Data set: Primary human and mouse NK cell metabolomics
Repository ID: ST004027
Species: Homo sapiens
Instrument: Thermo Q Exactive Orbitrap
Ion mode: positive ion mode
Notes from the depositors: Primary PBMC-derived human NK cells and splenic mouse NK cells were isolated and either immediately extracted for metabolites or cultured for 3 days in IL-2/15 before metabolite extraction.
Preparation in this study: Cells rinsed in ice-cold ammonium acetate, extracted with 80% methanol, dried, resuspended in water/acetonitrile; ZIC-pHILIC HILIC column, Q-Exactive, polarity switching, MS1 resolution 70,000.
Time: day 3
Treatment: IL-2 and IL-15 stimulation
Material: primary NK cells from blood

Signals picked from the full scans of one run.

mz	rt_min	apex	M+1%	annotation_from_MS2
310.128	3.99	2.5e5	16
120.081	4.04	2.1e7	9	C8H10N+
103.054	4.04	1.2e6	8
188.068	4.04	1.9e5	10
193.094	4.04	1.4e5	11
166.086	4.10	1.8e7	10	C9H11NO2 [M+H]+
149.059	4.10	4.5e5	9
118.065	4.10	3.1e5	9
131.049	4.10	2.8e5	11
120.085	4.10	1.5e5	-
120.084	4.10	1.5e5	-
86.097	4.21	1.5e6	10
302.124	4.21	1.6e5	17
137.046	4.26	1.2e7	0	C5H5N4O+
86.097	4.26	3.1e6	5
159.027	4.26	8.9e5	5
138.049	4.26	6.4e5	2
138.043	4.26	1.8e5	-
276.143	4.32	7.3e5	13
268.140	4.32	1.4e5	14
294.154	4.37	9.1e5	12
144.102	4.43	2.3e5	9
86.097	4.54	9.1e6	7
187.107	4.54	9.6e5	9	C8H15N2O3+
130.050	4.54	7.2e5	-
132.102	4.59	1.7e7	7
176.066	4.59	1.4e5	8
86.097	4.65	1.1e7	6
204.123	4.65	5.8e6	10	C9H18NO4+
118.086	4.81	1.5e6	5
130.159	4.81	4.7e5	9
291.069	4.81	1.4e5	15
233.113	4.86	1.3e6	10	C9H17N2O5+
133.105	4.92	8.0e5	-
155.054	4.97	1.4e5	-
185.165	5.03	6.5e5	10	C10H21N2O+
150.058	5.13	5.8e6	0	Methionine, C5H11NO2S [M+H]+
133.032	5.13	3.0e6	6
104.053	5.13	1.2e6	4	C4H10NS+
227.079	5.13	5.6e5	12
151.061	5.13	3.3e5	8
102.055	5.13	2.2e5	-
188.070	5.18	4.1e6	12
205.097	5.18	1.8e6	12	C11H13N2O2+
84.045	5.18	6.2e5	-
239.105	5.24	5.2e5	7
146.060	5.24	2.3e5	-
174.014	5.24	2.3e5	5
261.087	5.24	1.4e5	-
130.050	5.29	2.8e7	6
280.138	5.29	1.1e6	12	C11H22NO7+
262.128	5.29	1.1e6	12
244.129	5.29	4.1e5	-
171.076	5.29	3.5e5	-
104.071	5.29	2.9e5	-	C4H10NO2+
258.108	5.29	2.2e5	-
139.050	5.35	2.5e6	-
112.112	5.40	2.8e6	8	C7H14N+
72.081	5.40	7.5e5	-
261.144	5.40	2.9e5	-
152.056	5.46	2.9e5	6
118.086	5.51	8.5e6	6
72.081	5.51	2.4e6	6
102.128	5.57	1.9e5	7	C6H16N+
146.081	5.57	1.3e5	-
70.066	5.62	3.6e5	-
244.079	5.62	2.5e5	9
116.066	5.67	2.3e5	-
116.067	5.78	2.7e5	-
116.071	5.84	4.9e7	0	C5H10NO2+
117.074	5.84	2.8e6	2
70.066	5.84	1.2e6	7
170.092	5.89	2.6e5	7
119.049	5.94	1.2e6	8
182.081	5.99	1.0e7	10	C9H12NO3+
136.076	5.99	4.7e6	9	C8H10NO+
165.054	5.99	4.7e6	9
122.081	5.99	3.8e6	4
123.044	5.99	1.9e6	8
147.044	5.99	8.5e5	11	C9H7O2+
104.071	5.99	6.2e5	4
204.063	5.99	6.0e5	9	C9H11NNaO3+
226.045	5.99	3.9e5	9
344.133	5.99	3.3e5	19
250.050	5.99	3.2e5	7
118.065	5.99	1.6e5	10
326.123	5.99	1.4e5	21
121.065	5.99	1.3e5	-
234.077	6.05	1.8e6	7
193.094	6.05	1.5e5	10
162.112	6.21	3.4e6	7	C7H16NO3+
203.052	6.21	8.9e5	6
160.133	6.21	1.4e5	-
146.117	6.27	3.4e5	-
166.053	6.32	7.0e6	6	Methionine sulfoxide, C5H11NO3S [M+H]+
188.035	6.32	1.8e6	5
149.027	6.32	1.1e6	5
102.055	6.32	1.6e5	-
210.017	6.32	1.5e5	7
380.165	6.38	3.9e5	-
247.128	6.43	2.9e5	-
205.068	6.53	3.6e6	6
247.057	6.53	7.9e5	-
269.039	6.53	2.6e5	-
173.021	6.53	1.5e5	-
212.095	6.59	2.8e7	8	C7H18NO4S+
168.077	6.59	2.4e6	7
183.086	6.59	7.7e5	8
129.055	6.59	2.9e5	-
165.076	6.59	2.3e5	-
147.065	6.59	1.9e5	-
306.041	6.59	1.5e5	-
202.068	6.64	1.2e7	7	C6H13NNaO5+
282.118	6.64	1.5e6	12
85.029	6.64	1.4e6	5
264.107	6.64	1.4e6	10
381.147	6.64	4.0e5	14
284.060	6.64	3.2e5	-
243.095	6.64	2.7e5	10
246.097	6.64	2.3e5	-
212.084	6.64	1.9e5	-
212.103	6.64	1.6e5	-
206.083	6.64	1.5e5	-
99.044	6.64	1.4e5	-
213.094	6.64	1.3e5	-
162.076	6.69	6.7e6	6	C6H12NO4+
180.086	6.69	5.5e6	7
144.065	6.69	2.2e6	6
145.049	6.69	2.0e6	7
198.097	6.69	1.5e6	6
127.039	6.69	8.5e5	6
97.029	6.69	8.0e5	5
163.060	6.69	3.6e5	7
109.029	6.69	3.2e5	-
130.050	6.69	2.9e5	-
224.076	6.69	2.6e5	-
302.070	6.69	2.6e5	-
338.049	6.69	2.5e5	-
126.055	6.69	2.3e5	-
340.046	6.69	2.1e5	-
115.039	6.69	1.7e5	-
74.060	6.69	1.7e5	-
713.065	6.69	1.5e5	-
336.052	6.69	1.3e5	-
715.062	6.69	1.3e5	-
143.031	6.74	5.9e5	4
246.058	6.74	4.5e5	-
106.086	6.74	2.0e5	15
212.086	6.74	1.7e5	-
120.066	6.80	1.3e7	4
364.120	6.80	5.3e5	11
390.116	6.80	4.1e5	-
84.045	6.80	2.0e5	-
263.073	6.80	1.7e5	-
234.097	6.85	7.0e6	10	C9H16NO6+
102.055	6.85	4.5e6	5
252.107	6.85	2.2e6	10	C9H18NO7+
234.077	6.85	1.8e6	7	C7H17NNaO4S+
391.100	6.85	1.4e6	13
274.089	6.85	7.1e5	9
106.086	6.85	6.6e5	5
216.086	6.85	6.1e5	-
318.129	6.85	5.4e5	11
203.052	6.91	9.7e6	7
390.104	6.91	3.2e5	-
548.197	6.91	1.4e5	26
156.077	6.95	4.7e7	7
110.071	6.95	1.5e7	5	C5H8N3+
90.055	6.95	1.4e6	-
178.058	6.95	1.1e6	-
112.087	6.95	1.5e5	-
95.061	6.95	1.4e5	-
157.074	7.01	4.9e5	-
156.070	7.01	2.6e5	-
156.071	7.01	2.0e5	-
111.068	7.01	1.4e5	-
280.091	7.06	6.9e6	8
331.110	7.06	4.0e5	-
244.079	7.06	3.0e5	-
296.065	7.06	2.2e5	-
221.018	7.06	2.1e5	-
537.194	7.06	1.9e5	-
468.140	7.06	1.8e5	-
258.132	7.06	1.7e5	-
230.575	7.06	1.5e5	-
258.109	7.11	1.4e8	9	C8H21NO6P+
90.055	7.11	1.9e7	3
104.107	7.11	4.0e6	5
273.107	7.11	1.1e6	11	C11H17N2O6+
184.073	7.11	7.7e5	-	C5H15NO4P+
290.134	7.11	6.9e5	11
259.107	7.11	4.4e5	-
124.999	7.11	3.7e5	-
284.079	7.11	3.1e5	-
284.105	7.11	2.8e5	-
269.094	7.11	2.6e5	-
132.065	7.11	1.8e5	-
225.087	7.11	1.7e5	-
362.082	7.11	1.7e5	-
515.212	7.11	1.6e5	-
